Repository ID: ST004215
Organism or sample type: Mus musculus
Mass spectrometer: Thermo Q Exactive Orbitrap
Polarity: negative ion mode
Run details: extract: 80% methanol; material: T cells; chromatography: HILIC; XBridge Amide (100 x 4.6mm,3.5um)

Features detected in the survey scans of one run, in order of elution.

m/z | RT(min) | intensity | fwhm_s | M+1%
90.0307 | 9.22 | 2.9e4 | 19 | -
116.0789 | 9.22 | 2.4e4 | 14 | -
176.0927 | 9.22 | 2.1e4 | 22 | -
130.2429 | 9.25 | 2.6e5 | 51 | -
144.0454 | 9.25 | 2.2e5 | 19 | -
117.0556 | 9.25 | 2.1e5 | 12 | -
157.1970 | 9.25 | 3.4e4 | 37 | -
118.8981 | 9.25 | 3.2e4 | 61 | -
265.0745 | 9.25 | 3.1e4 | 24 | -
89.2015 | 9.25 | 3.0e4 | 10 | -
131.2287 | 9.25 | 2.4e4 | 29 | -
156.7838 | 9.25 | 2.4e4 | 19 | -
274.1194 | 9.25 | 2.1e4 | 89 | -
88.9361 | 9.27 | 2.7e5 | 12 | -
129.9309 | 9.27 | 1.8e5 | 12 | -
100.0402 | 9.27 | 3.8e4 | 177 | -
140.8405 | 9.27 | 3.6e4 | 37 | -
123.0087 | 9.27 | 3.1e4 | 36 | -
234.0980 | 9.27 | 2.7e4 | 15 | -
120.0124 | 9.27 | 2.6e4 | 41 | -
120.0350 | 9.27 | 2.1e4 | 20 | -
108.9018 | 9.30 | 4.4e4 | 22 | -
87.0454 | 9.30 | 3.0e4 | 131 | -
110.8989 | 9.30 | 3.0e4 | 53 | -
82.0300 | 9.30 | 2.9e4 | 32 | -
128.9014 | 9.30 | 2.6e4 | 19 | -
208.0727 | 9.30 | 2.5e4 | 26 | -
162.0309 | 9.30 | 2.1e4 | 24 | -
108.0455 | 9.30 | 2.1e4 | 36 | -
278.9289 | 9.30 | 2.0e4 | 34 | -
99.0063 | 9.33 | 7.4e4 | 54 | -
77.0156 | 9.33 | 4.1e4 | 96 | -
118.0759 | 9.33 | 4.0e4 | 43 | -
170.0459 | 9.33 | 2.9e4 | 41 | -
158.9702 | 9.33 | 2.1e4 | 26 | -
188.0563 | 9.36 | 1.7e5 | 8 | -
221.0665 | 9.36 | 8.4e4 | 200 | -
248.9731 | 9.36 | 7.7e4 | 180 | -
141.0222 | 9.36 | 6.0e4 | 12 | -
117.0688 | 9.36 | 5.5e4 | 255 | -
